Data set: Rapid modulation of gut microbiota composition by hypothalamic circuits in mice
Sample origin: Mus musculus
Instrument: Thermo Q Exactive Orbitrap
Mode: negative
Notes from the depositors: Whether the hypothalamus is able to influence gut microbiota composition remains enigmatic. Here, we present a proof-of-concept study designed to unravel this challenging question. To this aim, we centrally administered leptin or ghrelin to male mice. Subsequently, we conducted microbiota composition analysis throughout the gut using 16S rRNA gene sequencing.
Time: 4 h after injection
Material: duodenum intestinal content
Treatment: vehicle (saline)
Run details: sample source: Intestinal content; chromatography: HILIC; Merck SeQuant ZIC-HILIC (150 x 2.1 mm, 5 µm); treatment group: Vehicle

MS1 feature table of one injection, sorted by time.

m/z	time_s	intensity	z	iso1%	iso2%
153.0317	521	4.8e4	-	-	-
88.0046	521	4.7e4	-	-	-
136.0528	521	3.3e4	-	-	-
352.1647	524	7.2e5	-	-	-
366.1803	524	6.6e5	-	-	-
288.6194	524	4.4e5	2	30	-
437.2170	524	4.3e5	-	-	-
401.2407	524	3.7e5	-	-	-
387.2250	524	3.7e5	-	-	-
294.6013	524	2.2e5	-	-	-
368.1773	524	1.9e5	-	-	-
439.2142	524	1.6e5	-	-	-
578.2467	524	1.4e5	-	-	-
91.0148	524	1.0e5	-	-	-
496.2727	524	6.7e4	-	-	-
91.0229	524	4.3e4	-	-	-
229.9977	528	6.4e5	-	-	-
357.2145	528	5.0e5	1	22	-
124.0165	528	2.8e5	-	-	-
90.9809	528	2.8e5	-	-	-
239.0596	531	7.2e5	-	-	-
588.3304	531	6.9e5	-	-	-
393.1910	531	6.6e5	1	12	33
358.1986	531	4.5e5	-	-	-
147.0311	531	3.5e5	-	-	-
71.0139	531	3.1e5	-	-	-
192.0345	531	2.2e5	-	-	-
212.9993	531	1.5e5	-	-	-
348.1600	531	1.3e5	-	-	-
174.0418	531	9.5e4	-	-	-
178.9783	531	8.4e4	-	-	-
72.9933	531	7.5e4	-	-	-
472.2775	531	7.4e4	-	-	-
98.9498	531	6.3e4	-	-	-
117.0570	531	6.2e4	-	-	-
247.0042	531	5.2e4	-	-	-
172.0275	531	3.9e4	-	-	-
357.0893	534	6.1e5	1	16	-
423.2015	534	3.0e5	1	21	39
211.0021	534	2.8e5	-	-	-
136.8644	534	2.8e5	-	-	-
245.0071	534	1.7e5	-	-	-
602.3014	534	1.7e5	-	-	-
176.0437	534	1.6e5	-	-	-
174.0466	534	1.5e5	-	-	-
429.2357	534	1.4e5	-	-	-
187.8619	534	1.2e5	-	-	-
163.0623	534	1.1e5	-	-	-
90.9930	534	9.1e4	-	-	-
189.8589	534	8.3e4	-	-	-
205.0360	534	8.1e4	-	-	-
88.9886	534	6.0e4	-	-	-
267.1114	537	4.9e5	-	-	-
245.9844	537	4.8e5	-	-	-
259.8160	537	3.4e5	-	-	-
272.1614	537	3.0e5	-	-	-
344.1830	537	3.0e5	-	-	-
308.1382	537	2.9e5	-	-	-
90.9819	537	1.9e5	-	-	-
285.0614	537	1.4e5	-	-	-
273.0201	537	1.1e5	-	-	-
187.1096	537	9.6e4	-	-	-
458.2616	537	9.5e4	-	-	-
296.9815	537	8.8e4	-	-	-
230.0075	537	5.2e4	-	-	-
428.2518	541	4.0e5	-	-	-
68.9958	541	3.9e5	-	-	-
291.0664	541	3.4e5	-	-	-
295.6091	541	3.0e5	-	-	-
80.9782	541	2.3e5	-	-	-
330.1673	541	2.3e5	-	-	-
399.2251	541	1.7e5	-	-	-
328.1878	541	6.8e4	-	-	-
122.0260	541	5.4e4	-	-	-
265.1192	544	5.2e5	-	-	-
464.2284	544	1.8e5	-	-	-
379.1756	544	1.8e5	-	-	-
552.2844	544	1.6e5	-	-	-
431.2512	544	1.5e5	-	-	-
467.2278	544	1.2e5	-	-	-
194.0135	544	9.5e4	-	-	-
115.0414	544	4.1e4	-	-	-
514.2842	547	5.2e5	1	34	-
407.2066	547	2.9e5	-	-	-
338.1489	547	1.7e5	-	-	-
227.0779	550	7.0e5	-	-	-
221.9033	550	3.4e5	-	-	-
288.9751	550	3.1e5	-	-	-
182.9979	550	2.9e5	-	-	-
154.0588	550	2.7e5	-	-	-
275.0534	550	2.6e5	-	-	-
162.8328	550	1.5e5	-	-	-
80.9562	550	1.1e5	-	-	-
94.9259	553	1.3e5	-	-	-
80.9699	553	7.1e4	-	-	-
146.0834	557	8.6e5	-	-	-
217.0195	557	7.8e5	-	-	-
217.0218	557	7.2e5	-	-	-
397.0930	557	4.2e5	-	-	-
134.8960	557	4.0e5	-	-	-
207.8371	557	2.9e5	-	-	-
80.9944	557	1.7e5	-	-	-
745.1734	557	1.2e5	-	-	-
136.8929	557	8.1e4	-	-	-
118.0061	557	4.7e4	-	-	-
80.9778	560	6.1e5	-	-	-
80.9734	560	4.9e5	-	-	-
215.0539	560	3.2e5	-	-	-
321.0392	560	3.0e5	-	-	-
515.9922	560	3.0e5	-	-	-
517.9891	560	2.6e5	-	-	-
513.9951	560	1.8e5	-	-	-
217.1153	560	1.7e5	-	-	-
458.9947	560	1.4e5	-	-	-
155.0128	560	1.4e5	-	-	-
80.9554	560	1.2e5	-	-	-
84.9766	560	1.2e5	-	-	-
164.0131	560	9.8e4	-	-	-
542.4691	560	9.0e4	-	-	-
108.9031	560	7.4e4	-	-	-
511.9982	560	7.3e4	-	-	-
82.9926	560	7.0e4	-	-	-
125.9477	563	7.8e5	-	-	-
301.9825	563	7.3e5	-	-	-
250.9762	563	6.2e5	-	-	-
74.9404	563	6.1e5	-	-	-
303.9798	563	5.9e5	-	-	-
106.9239	563	5.8e5	-	-	-
108.9211	563	5.8e5	-	-	-
464.9866	563	5.8e5	-	-	-
246.9825	563	5.7e5	-	-	-
462.9888	563	5.5e5	-	-	-
460.9918	563	4.3e5	-	-	-
199.9713	563	4.1e5	-	-	-
356.9831	563	3.9e5	-	-	-
299.9853	563	3.7e5	-	-	-
91.9674	563	3.6e5	-	-	-
127.9447	563	3.2e5	-	-	-
305.9766	563	3.0e5	-	-	-
199.0201	563	2.8e5	-	-	-
466.9830	563	2.5e5	-	-	-
252.9737	563	2.3e5	-	-	-
146.9682	563	2.1e5	-	-	-
213.0176	563	1.8e5	-	-	-
407.9897	563	1.7e5	-	-	-
110.9182	563	1.7e5	-	-	-
409.9859	563	1.6e5	-	-	-
519.9858	563	1.5e5	-	-	-
176.9536	563	1.5e5	-	-	-
389.2466	563	1.4e5	-	-	-
155.8669	563	7.2e4	-	-	-
223.0862	566	2.8e5	-	-	-
80.9657	566	2.3e5	-	-	-
92.9287	566	2.1e5	-	-	-
80.9949	566	1.7e5	-	-	-
153.8697	566	1.4e5	-	-	-
125.0024	566	1.4e5	-	-	-
132.9556	566	1.3e5	-	-	-
219.8456	566	1.3e5	-	-	-
221.8431	566	1.0e5	-	-	-
247.0404	570	7.8e5	-	-	-
245.9843	570	7.1e5	-	-	-
259.8160	570	6.7e5	-	-	-
221.0936	570	6.3e5	-	-	-
201.8029	570	5.3e5	-	-	-
361.0909	570	4.7e5	-	-	-
259.1299	570	3.9e5	-	-	-
373.2096	570	3.8e5	-	-	-
409.1862	570	2.9e5	-	-	-
193.8163	570	2.8e5	-	-	-
162.8334	570	2.7e5	-	-	-
223.9004	570	2.6e5	-	-	-
200.9554	570	2.6e5	-	-	-
118.0240	570	2.3e5	-	-	-
363.0879	570	1.7e5	-	-	-
258.8186	570	1.6e5	-	-	-
444.2461	570	1.2e5	-	-	-
290.0880	570	1.2e5	-	-	-
180.9006	570	1.1e5	-	-	-
314.1722	570	1.0e5	-	-	-
357.0896	570	7.5e4	-	-	-
92.0107	570	6.5e4	-	-	-
221.9033	573	8.5e5	-	-	-
299.0984	573	8.4e5	-	-	-
134.8664	573	5.2e5	-	-	-
130.9585	573	3.5e5	-	-	-
147.0311	573	3.3e5	-	-	-
208.9865	573	2.8e5	-	-	-
169.0516	573	2.1e5	-	-	-
83.0256	573	2.1e5	-	-	-
271.9902	573	1.9e5	-	-	-
237.0441	573	1.3e5	-	-	-
96.0100	573	1.1e5	-	-	-
328.1171	573	9.9e4	-	-	-
177.9140	573	9.2e4	-	-	-
160.8522	573	9.2e4	-	-	-
84.0096	573	8.6e4	-	-	-
375.2754	573	8.3e4	-	-	-
125.8739	573	8.0e4	-	-	-
480.2224	573	7.0e4	-	-	-
191.0571	573	6.7e4	-	-	-
139.0050	573	6.4e4	-	-	-
82.9466	573	5.7e4	-	-	-
159.0310	573	5.6e4	-	-	-
124.9562	573	5.1e4	-	-	-
125.0369	573	5.1e4	-	-	-
127.0051	573	5.0e4	-	-	-
208.9353	576	5.6e5	-	-	-
68.9958	576	4.4e5	-	-	-
191.0205	576	3.3e5	-	-	-
210.9322	576	2.5e5	-	-	-
133.0104	576	1.9e5	-	-	-
338.1488	576	1.9e5	-	-	-
85.0299	576	1.8e5	-	-	-
292.1397	576	1.7e5	-	-	-
401.2043	576	1.6e5	-	-	-
113.9903	576	1.5e5	-	-	-
182.9977	576	1.4e5	-	-	-
170.8718	576	1.3e5	-	-	-
248.9219	576	1.1e5	-	-	-
178.9782	576	1.1e5	-	-	-
163.0624	576	8.7e4	-	-	-
72.9932	576	8.7e4	-	-	-
88.9886	576	8.5e4	-	-	-
96.9705	576	8.4e4	-	-	-
84.9912	576	7.6e4	-	-	-
112.9888	576	7.1e4	-	-	-
113.0006	576	6.6e4	-	-	-
159.0674	576	6.6e4	-	-	-
129.9376	576	4.4e4	-	-	-
116.0730	579	7.8e5	-	-	-
86.0001	579	4.8e5	-	-	-
84.9518	579	2.1e5	-	-	-
316.1514	579	1.7e5	-	-	-
138.0208	579	1.7e5	-	-	-
130.9313	579	1.6e5	-	-	-
344.1832	579	1.6e5	-	-	-
233.0420	579	1.6e5	-	-	-
355.1988	579	1.5e5	-	-	-
135.9722	579	1.4e5	-	-	-
385.2098	579	1.2e5	-	-	-
400.2198	579	1.2e5	-	-	-
313.0778	579	9.7e4	-	-	-
162.9836	579	8.9e4	-	-	-
236.0776	579	8.4e4	-	-	-
100.0048	579	8.0e4	-	-	-
193.0726	579	6.4e4	-	-	-
244.1303	582	8.2e5	-	-	-
82.9546	582	7.0e5	-	-	-
231.1352	582	5.4e5	-	-	-
485.0812	582	4.7e5	-	-	-
429.2353	582	4.5e5	-	-	-
343.1988	582	3.7e5	-	-	-
315.1673	582	3.2e5	-	-	-
294.1229	582	3.0e5	-	-	-
263.0171	582	2.4e5	-	-	-
379.1755	582	2.2e5	-	-	-
230.9987	582	1.5e5	-	-	-
159.8799	582	1.1e5	-	-	-
184.9936	582	8.6e4	-	-	-
296.1196	582	7.6e4	-	-	-
277.0505	582	6.1e4	-	-	-
330.1671	586	5.8e5	-	-	-
245.1142	586	4.3e5	-	-	-
512.2680	586	2.2e5	-	-	-
397.1829	586	2.0e5	-	-	-
256.8220	586	2.0e5	-	-	-
357.2146	586	1.7e5	-	-	-
191.8560	586	1.4e5	-	-	-
253.8269	586	1.3e5	-	-	-
458.2618	586	1.0e5	-	-	-
202.9527	586	8.4e4	-	-	-
144.9930	586	8.2e4	-	-	-
80.9561	586	6.7e4	-	-	-
161.8768	586	6.1e4	-	-	-
259.1297	589	7.5e5	-	-	-
219.0813	589	2.7e5	-	-	-
292.1301	589	2.3e5	-	-	-
295.1033	589	1.5e5	-	-	-
102.9579	589	1.2e5	-	-	-
92.0106	589	1.0e5	-	-	-
164.0132	589	8.8e4	-	-	-
341.8949	589	7.9e4	-	-	-
288.1563	592	7.6e5	1	17	-
215.0475	592	5.7e5	-	-	-
68.9958	592	4.3e5	-	-	-
395.0958	592	4.2e5	-	-	-
293.0487	592	3.8e5	-	-	-
73.0296	592	3.5e5	-	-	-
359.1196	592	3.1e5	-	-	-
215.1184	592	3.0e5	-	-	-
103.0047	592	2.3e5	-	-	-
225.1532	592	2.2e5	-	-	-
225.0812	592	2.1e5	-	-	-
179.1217	592	1.7e5	-	-	-
332.1828	592	1.6e5	-	-	-
187.0382	592	1.4e5	-	-	-
97.0303	592	1.1e5	-	-	-
486.2361	592	8.1e4	-	-	-
85.0300	595	7.8e5	-	-	-
269.0875	595	6.4e5	-	-	-
329.1830	595	6.3e5	-	-	-
125.0257	595	4.4e5	-	-	-
302.1720	595	3.1e5	-	-	-
322.1409	595	3.1e5	-	-	-
95.0146	595	2.6e5	-	-	-
359.1938	595	1.9e5	-	-	-
115.0413	595	1.8e5	-	-	-
107.0361	595	1.4e5	-	-	-
285.0825	595	1.1e5	-	-	-
386.2045	595	1.0e5	-	-	-
686.3813	595	9.0e4	-	-	-
297.6155	595	5.0e4	-	-	-
142.9998	598	3.4e5	-	-	-
155.0129	598	1.4e5	-	-	-
310.9321	598	9.2e4	-	-	-
161.0103	598	7.0e4	-	-	-
229.0487	601	3.2e5	-	-	-
103.0410	601	8.9e4	-	-	-
317.0104	605	3.0e5	-	-	-
296.9814	605	2.3e5	-	-	-
190.9294	605	2.0e5	-	-	-
188.0936	605	1.3e5	-	-	-
144.0678	605	1.3e5	-	-	-
126.0322	605	9.8e4	-	-	-
193.8162	605	9.4e4	-	-	-
165.0568	605	8.9e4	-	-	-
162.0242	605	6.1e4	-	-	-
289.0154	605	5.2e4	-	-	-
219.0150	608	4.6e5	-	-	-
187.0985	608	2.1e5	-	-	-
172.0990	608	1.8e5	-	-	-
249.0913	608	1.7e5	-	-	-
190.0552	608	1.4e5	-	-	-
300.1564	608	1.1e5	-	-	-
90.9915	608	1.0e5	-	-	-
135.0464	608	9.0e4	-	-	-
360.1778	608	8.2e4	-	-	-
187.0732	608	7.9e4	-	-	-
146.9398	608	7.8e4	-	-	-
158.0470	608	7.0e4	-	-	-
131.0726	608	6.8e4	-	-	-
127.0050	608	5.7e4	-	-	-
198.0712	608	5.5e4	-	-	-
173.0101	611	8.2e5	1	11	-
236.0779	611	5.4e5	-	-	-
151.0623	611	5.3e5	-	-	-
315.1675	611	4.8e5	-	-	-
68.9958	611	4.4e5	-	-	-
145.0154	611	3.7e5	-	-	-
90.9814	611	3.7e5	-	-	-
487.2522	611	3.6e5	-	-	-
114.0573	611	3.4e5	-	-	-
351.1442	611	3.3e5	1	33	-
390.8703	611	2.2e5	-	-	-
273.0200	611	2.1e5	-	-	-
160.0627	611	1.9e5	-	-	-
210.9839	611	1.9e5	-	-	-
202.1094	611	1.3e5	-	-	-
137.1057	611	1.2e5	-	-	-
395.1706	611	8.9e4	-	-	-
160.0449	611	8.5e4	-	-	-
144.9930	611	6.5e4	-	-	-
134.0009	611	6.4e4	-	-	-
137.0369	611	6.3e4	-	-	-
177.9139	611	5.8e4	-	-	-
90.9852	611	5.5e4	-	-	-
118.0061	611	5.4e4	-	-	-
183.0053	611	5.2e4	-	-	-
189.9409	611	4.8e4	-	-	-
73.9708	611	4.4e4	-	-	-
187.9359	611	4.0e4	-	-	-
244.1304	614	4.6e5	-	-	-
164.9873	614	4.2e5	-	-	-
249.9424	614	3.2e5	-	-	-
184.9935	614	2.9e5	-	-	-
558.2895	614	2.4e5	-	-	-
345.1781	614	2.0e5	-	-	-
347.0753	614	1.8e5	-	-	-
280.1070	614	1.4e5	-	-	-
145.0519	614	1.4e5	-	-	-
159.8798	614	1.1e5	-	-	-
374.0944	614	1.1e5	-	-	-
173.0829	614	8.1e4	-	-	-
115.0299	614	6.1e4	-	-	-
141.9869	614	6.0e4	-	-	-
134.8959	614	5.4e4	-	-	-
189.8589	617	8.5e5	-	-	-
287.0521	617	8.3e5	-	-	-
226.9969	617	8.3e5	-	-	-
140.9874	617	7.8e5	-	-	-
259.8159	617	7.0e5	-	-	-
158.8478	617	5.5e5	-	-	-
256.0284	617	4.0e5	-	-	-
233.9303	617	3.5e5	-	-	-
174.0571	617	3.0e5	-	-	-
267.9525	617	2.9e5	-	-	-
389.2041	617	2.7e5	-	-	-
254.0154	617	2.7e5	-	-	-
166.8342	617	2.0e5	-	-	-
